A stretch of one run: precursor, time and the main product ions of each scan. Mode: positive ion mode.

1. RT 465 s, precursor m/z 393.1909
> 50 %: 297.149 315.160 343.154 361.165 375.177 393.185
15–50 %: 105.070 107.086 119.086 121.101 157.101 241.123 255.139 269.155 283.133 301.144 333.171 376.180

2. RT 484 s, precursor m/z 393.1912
> 50 %: 315.160 343.155 361.164 393.189
15–50 %: 95.086 119.086 145.102 157.101 159.117 213.128 255.138 259.097 269.154 283.134 297.149 301.144 375.179 376.182

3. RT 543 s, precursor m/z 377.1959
> 50 %: 119.086 253.159 271.170 281.154 299.165 317.175 327.159 345.172 359.186
15–50 %: 107.086 145.101 159.117 161.096 171.117 239.144 257.153 267.138 285.148

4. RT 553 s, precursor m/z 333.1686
> 50 %: 333.168
4–15 %: 95.050 107.086 119.086 143.086 145.101 157.101 171.117 185.133 199.112 201.128 227.107 227.143 255.139 255.175 273.149 301.144 315.196

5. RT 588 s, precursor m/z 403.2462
> 50 %: 403.248
15–50 %: 81.071 93.071 95.086 105.070 107.086 109.102 119.086 121.065 121.101 133.102 145.101 157.101 171.117 311.165 325.181 353.176 371.184

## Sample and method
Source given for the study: environmental samples
Instrument: Q Exactive
Study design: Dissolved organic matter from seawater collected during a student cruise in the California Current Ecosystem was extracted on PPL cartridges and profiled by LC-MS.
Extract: solid-phase extraction, PPL cartridge
Material: seawater dissolved organic matter
Setting: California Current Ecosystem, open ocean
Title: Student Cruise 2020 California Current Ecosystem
